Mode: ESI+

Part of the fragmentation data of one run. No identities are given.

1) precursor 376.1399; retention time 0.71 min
119.0714|837 150.0551|1361 158.0958|995 180.0810|1439 183.0942|1309 235.0806|837 267.1495|916 288.1903|1099 358.0913|864 376.1398|10000

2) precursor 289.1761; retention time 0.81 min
81.0348|667 100.0741|773 101.0579|1000 116.0709|561 130.0933|591 134.0582|879 160.0527|742 189.1218|637 228.0635|788 289.1750|10000

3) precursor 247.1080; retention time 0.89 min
123.1368|4512 130.0630|10000 158.0589|9756 185.0780|4756 187.1012|6465 201.1088|7925 202.0686|8291 215.0788|9878 217.0884|6831 230.0990|8779

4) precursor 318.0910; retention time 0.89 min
76.0392|1213 93.0616|1243 95.0541|1243 135.0633|4851 166.0288|4260 167.0288|2307 300.0772|10000 301.0904|2012 316.1194|2101 318.0904|1361

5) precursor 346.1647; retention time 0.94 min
167.0808|1731 184.0747|488 246.1113|397 273.1219|1136 284.1274|825 285.1328|1121 286.1400|264 301.1119|453 327.1164|393 346.1641|10000

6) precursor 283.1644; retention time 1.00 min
113.0590|1254 152.0533|1313 153.0615|2030 181.0993|746 183.1096|1373 229.0907|806 238.0386|895 251.1234|836 264.1607|657 283.1657|10000

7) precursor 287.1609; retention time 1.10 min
84.0801|5205 116.0765|1438 143.1157|1678 173.0855|1747 223.1457|2773 241.1525|7773 242.1544|2295 261.0739|2295 285.1494|1884 287.1639|10000

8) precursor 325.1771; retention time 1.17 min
120.0783|1059 213.1215|625 225.1187|956 253.1269|510 267.2717|536 279.1544|688 310.1308|740 323.1221|510 323.1560|688 325.1739|10000

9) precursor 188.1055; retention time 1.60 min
112.0758|597 116.0486|597 144.0941|746 154.0400|1045 158.1025|725 159.0283|640 162.0559|1002 167.1301|704 182.1143|490 188.1057|10000

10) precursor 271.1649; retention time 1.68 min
81.0327|518 98.0952|659 103.0502|541 137.0769|682 169.1047|565 197.0634|565 200.0517|565 226.0674|706 237.1012|682 271.1649|10000

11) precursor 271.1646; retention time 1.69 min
94.0642|795 98.9765|654 110.0593|654 136.0778|911 138.0907|608 171.0894|561 219.0506|701 242.0871|981 249.1319|771 271.1627|10000

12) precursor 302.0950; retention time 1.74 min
84.0788|1039 135.0534|7271 136.0729|4033 137.0827|1545 154.0828|1498 157.1342|1039 168.0466|6812 169.0508|1160 269.1216|1014 302.0970|10000

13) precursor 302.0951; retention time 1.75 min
108.0811|2241 122.0742|952 135.0537|6440 136.0764|1681 137.0836|2688 168.0471|10000 169.0505|1093 208.0734|1093 269.1142|1372 302.0965|9858

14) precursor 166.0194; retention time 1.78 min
84.9583|2500 120.0905|1196 124.0352|870 126.0574|942 142.9676|1051 143.9986|942 148.1336|1268 152.0768|978 156.1013|906 166.0183|10000

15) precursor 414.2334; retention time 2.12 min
101.0699|8071 127.0891|3420 155.0816|3904 200.0898|2588 242.1442|2588 260.1616|2983 283.1423|2676 358.1329|2676 412.1583|3376 414.2357|10000

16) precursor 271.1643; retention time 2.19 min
95.0605|536 137.1053|490 144.1006|505 147.0575|582 162.0528|766 171.1083|750 217.0426|459 223.1344|521 269.1384|1103 271.1629|10000

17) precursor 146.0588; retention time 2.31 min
100.0483|440 117.0568|293 121.0583|440 128.0498|1844 129.0523|587 130.0801|293 133.0352|650 137.0361|692 146.0580|10000

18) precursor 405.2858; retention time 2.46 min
86.0960|2380 110.0746|2014 120.0804|3516 180.1009|3259 186.1119|2454 220.0997|2197 247.0930|2087 258.1050|1941 356.2112|2380 405.2844|10000

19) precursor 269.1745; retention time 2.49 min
107.0859|1814 133.1025|1603 140.0732|1519 146.0972|1477 162.0973|1477 166.0475|1984 202.1096|2025 227.1019|1477 233.1543|1561 269.1737|10000

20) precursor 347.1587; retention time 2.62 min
120.0822|854 132.0989|1077 147.1167|975 204.0609|935 235.1380|1016 248.0905|955 303.1695|955 329.1581|915 345.1704|1158 347.1563|10000

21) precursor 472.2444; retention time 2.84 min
126.0934|443 162.0922|438 168.0643|503 180.1008|10000 181.1044|670 303.1686|1626 305.1845|448 347.1605|2361 348.1609|735 472.2460|825

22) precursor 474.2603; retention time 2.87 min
86.0974|1300 126.0882|1160 168.1025|1459 180.1003|10000 181.1040|1055 207.0252|897 231.0851|1318 305.1891|1915 343.1479|914 472.3378|1459

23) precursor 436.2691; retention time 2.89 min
99.0818|978 124.0384|10000 152.0598|957 189.1153|947 197.0580|1072 247.0505|4880 248.0563|1041 249.0481|1332 416.2491|1218 436.2692|1093

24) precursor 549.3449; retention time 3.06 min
136.0750|991 197.1077|1481 225.1367|3357 241.1698|1443 299.1761|10000 300.1819|9170 301.1902|4617 425.2653|1562 426.2783|991 549.3458|9424

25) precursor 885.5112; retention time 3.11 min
343.1633|6777 344.1720|1465 510.2590|2883 511.2642|1498 635.3430|4451 636.3423|1851 760.4312|6343 761.4337|2316 883.4961|2327 885.5199|10000

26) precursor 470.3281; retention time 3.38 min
119.0749|993 131.0865|923 145.0992|923 185.1313|783 195.1348|937 423.3179|1832 452.3188|10000 453.3216|909 468.3281|728 470.3272|8911

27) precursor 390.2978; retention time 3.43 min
309.2589|2144 337.2528|1171 353.2496|3228 355.2617|10000 356.2668|2207 371.2580|8550 372.2627|2382 373.2752|7310 374.2768|1898 390.3032|7690

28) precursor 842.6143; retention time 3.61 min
175.1472|606 215.1778|666 321.2557|1100 339.2661|2213 414.3005|10000 415.3038|2058 432.3105|4075 433.3136|1293 450.3215|5879 451.3282|1226

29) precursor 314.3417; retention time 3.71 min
112.0446|358 121.1027|640 150.1669|347 174.1882|857 186.2180|1312 187.2239|358 254.2640|434 277.2085|358 312.3212|553 314.3405|10000

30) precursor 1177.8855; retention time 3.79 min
201.1628|281 215.1789|318 243.2099|330 339.2671|508 357.2789|10000 358.2820|2413 375.2900|4150 376.2914|1083 749.5735|1019 750.5786|467

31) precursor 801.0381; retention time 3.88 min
309.2572|958 355.2627|996 373.2728|694 391.2840|1915 392.2882|537 401.2541|626 413.2662|10000 414.2704|2598 605.3962|1195 605.9006|916

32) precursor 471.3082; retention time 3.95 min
83.0847|972 145.0996|1042 165.0880|1343 169.0985|926 205.1580|1204 223.1407|903 397.7149|810 437.3552|995 468.2986|1134 471.3108|10000

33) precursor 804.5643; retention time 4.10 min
357.2785|10000 358.2801|2278 413.2342|2910 413.2672|2443 415.2825|6050 416.2828|1663 431.2473|2773 433.2892|1561 449.2569|6279 450.2590|2534

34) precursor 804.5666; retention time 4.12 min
357.2769|10000 358.2831|1223 413.2467|2803 415.2802|6426 416.2846|2227 431.2456|2030 432.2485|1499 433.2903|1649 449.2568|5596 450.2614|1211

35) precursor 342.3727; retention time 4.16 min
105.0666|854 115.0573|1068 135.1166|694 184.1093|516 202.2133|1353 244.1752|623 312.2695|569 322.2600|1442 340.2625|1263 342.3734|10000

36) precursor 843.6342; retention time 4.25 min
227.1779|614 239.1801|540 357.2782|1132 395.2924|1014 397.3111|10000 398.3131|2144 413.3056|765 414.3089|594 415.3209|7964 416.3261|2155

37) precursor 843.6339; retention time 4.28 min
159.1122|626 171.1147|682 213.1639|597 214.1682|530 357.2780|1575 397.3092|10000 398.3128|2727 413.3041|718 415.3193|8687 416.3244|2047

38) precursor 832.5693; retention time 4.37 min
268.2613|660 299.2571|3655 300.2622|552 357.2769|565 383.3318|1447 384.3256|632 401.3394|693 422.2648|1177 440.2797|10000 441.2769|2886

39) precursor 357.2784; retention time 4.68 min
107.0849|2286 109.0996|1372 119.0836|2103 121.0973|1433 147.1153|1616 161.1292|1920 175.1123|1616 247.1648|2103 275.1963|2134 357.2815|10000

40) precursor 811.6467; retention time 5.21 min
121.1013|353 175.1472|395 237.1837|384 243.2091|343 357.2780|1021 358.2821|343 399.3265|10000 400.3297|2568 401.3379|397 417.3332|464

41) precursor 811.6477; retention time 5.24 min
133.0980|834 147.1172|1438 215.1786|961 237.1874|617 243.2094|1003 257.2227|603 289.2120|617 381.3188|891 399.3255|10000 400.3241|2097

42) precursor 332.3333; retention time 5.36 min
91.0540|2218 95.0871|322 240.2608|967 240.2921|347 241.2667|285 279.1604|682 292.6985|359 309.0863|273 323.8175|297 332.3307|10000

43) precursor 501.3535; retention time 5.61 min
149.0925|675 171.1212|753 182.0864|1324 277.1412|675 279.1578|857 308.1689|909 373.2264|779 421.3766|598 499.3362|753 501.3523|10000

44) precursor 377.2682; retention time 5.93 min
109.0994|717 112.1210|906 121.1009|906 150.0150|1094 155.0037|868 227.1322|906 333.2885|792 358.2681|944 375.3362|868 377.2691|10000

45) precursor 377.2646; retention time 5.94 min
81.0703|971 84.0803|745 130.0771|906 144.0664|745 151.1131|712 183.0959|712 189.0332|583 293.1721|712 306.1357|745 377.2692|10000

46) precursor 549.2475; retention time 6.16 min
375.1638|1295 391.1893|1261 405.2067|1465 419.2331|920 433.2003|1379 447.2195|971 476.2174|954 521.2571|1312 522.2587|1073 549.2520|10000

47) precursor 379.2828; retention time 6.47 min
255.1228|950 264.2813|950 317.1817|798 337.1103|684 341.1857|1141 369.2216|456 371.2302|684 377.2824|760 377.3091|723 379.2838|10000

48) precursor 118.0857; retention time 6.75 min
88.0036|1266 96.0092|1354 97.0139|2009 102.0540|1092 115.9597|1266 118.0876|10000

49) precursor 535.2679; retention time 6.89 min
389.1781|740 403.1924|351 404.1978|579 405.2049|541 419.2192|665 420.2176|355 433.2434|331 434.2198|331 447.2180|1641 535.2714|10000

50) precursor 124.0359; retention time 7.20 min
83.0565|1902 94.0645|1350 97.0098|1473 124.0373|10000

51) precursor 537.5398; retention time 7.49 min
136.0512|229 252.0340|288 281.2939|4639 282.2780|10000 283.2796|2260 299.3046|7969 300.3086|989 301.3132|392 535.3002|303 537.5367|6772

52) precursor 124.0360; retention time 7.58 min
108.0455|3894 124.0371|10000

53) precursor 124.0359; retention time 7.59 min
87.9987|1229 97.0066|2457 124.0355|10000

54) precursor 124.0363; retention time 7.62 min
81.0686|1203 124.0378|10000

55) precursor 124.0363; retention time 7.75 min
123.0819|668 124.0367|1337 124.0867|10000

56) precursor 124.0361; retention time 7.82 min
83.0589|3453 124.0379|10000

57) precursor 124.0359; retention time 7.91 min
123.0904|908 124.0360|1660 124.0863|10000

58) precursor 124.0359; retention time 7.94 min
123.0806|1207 123.0969|388 123.8942|453 124.0350|3147 124.0867|10000

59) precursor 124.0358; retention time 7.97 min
123.0893|1686 124.0360|2135 124.0860|10000

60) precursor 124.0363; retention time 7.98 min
120.9829|2500 124.0369|10000

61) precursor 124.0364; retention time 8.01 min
81.0705|2844 124.0361|10000

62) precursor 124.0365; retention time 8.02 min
107.0080|10000

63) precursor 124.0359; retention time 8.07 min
83.0591|2622 124.0362|10000

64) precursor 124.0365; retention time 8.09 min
123.0911|772 123.9385|257 124.0356|1691 124.0867|10000 124.1673|331

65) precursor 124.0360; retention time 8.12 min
84.0545|2500 124.0384|10000

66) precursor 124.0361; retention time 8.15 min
107.0593|4568 124.0356|10000

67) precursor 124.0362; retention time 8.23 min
84.0428|2099 124.0379|10000

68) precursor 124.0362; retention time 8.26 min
84.0423|2301 102.9555|1900 124.0367|10000

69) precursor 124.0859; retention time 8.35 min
83.0586|615 95.0599|278 98.9966|258 124.0867|10000

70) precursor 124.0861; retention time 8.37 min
107.0591|602 124.0852|10000

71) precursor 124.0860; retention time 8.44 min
84.0427|477 124.0866|10000

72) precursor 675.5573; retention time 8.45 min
147.1182|512 161.1323|842 215.1785|652 265.2538|659 283.2646|3611 339.2667|1213 340.2724|567 357.2797|10000 358.2808|2651 359.2856|536

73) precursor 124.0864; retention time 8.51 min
83.0592|798 124.0875|10000

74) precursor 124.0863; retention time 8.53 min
83.0604|2072 124.0863|10000

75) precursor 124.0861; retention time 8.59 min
83.0604|177 124.0860|10000

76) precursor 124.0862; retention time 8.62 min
83.0597|451 124.0860|10000

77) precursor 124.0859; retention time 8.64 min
83.0620|192 84.0591|365 107.0585|269 112.0419|259 124.0854|10000

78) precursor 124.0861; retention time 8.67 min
83.0575|244 124.0863|10000

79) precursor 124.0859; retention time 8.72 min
83.0582|302 124.0860|10000

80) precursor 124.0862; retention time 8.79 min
83.0553|318 124.0854|10000

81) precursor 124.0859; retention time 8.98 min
83.0594|283 124.0884|10000

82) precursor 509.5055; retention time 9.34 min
226.2187|1230 253.2648|1992 254.2464|2209 271.2767|2803 281.2937|1415 282.2794|2385 283.2786|1247 299.3041|3481 310.3135|1699 509.5072|10000

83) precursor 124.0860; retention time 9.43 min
79.9955|240 83.0616|321 97.1075|281 124.0864|10000

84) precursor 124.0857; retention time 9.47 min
83.0599|709 97.0123|392 124.0865|10000

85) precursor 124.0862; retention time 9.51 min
112.0311|194 124.0862|10000

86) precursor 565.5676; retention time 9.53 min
281.2943|2676 282.2800|6802 283.2825|1096 299.3064|4795 300.3067|888 309.3259|2805 310.3107|6426 311.3112|1451 327.3365|4011 565.5668|10000

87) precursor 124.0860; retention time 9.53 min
84.0427|493 124.0873|10000

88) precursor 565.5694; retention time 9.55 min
281.2962|2300 282.2801|9038 283.2833|1370 299.3062|4817 309.3289|2173 310.3117|8662 311.3150|1709 327.3362|4827 328.3405|1226 565.5689|10000

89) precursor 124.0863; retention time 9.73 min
82.0595|329 124.0871|10000

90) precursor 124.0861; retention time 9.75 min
95.0331|281 124.0860|10000

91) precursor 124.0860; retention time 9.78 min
99.5101|428 124.0870|10000

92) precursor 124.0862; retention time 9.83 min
83.0584|1077 124.0855|10000

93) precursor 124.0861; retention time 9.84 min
97.0764|322 124.0861|10000

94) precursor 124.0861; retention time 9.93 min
84.0455|429 124.0868|10000

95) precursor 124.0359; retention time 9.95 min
97.0608|4923 124.0337|10000

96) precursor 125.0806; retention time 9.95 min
83.0616|10000 109.0563|6559
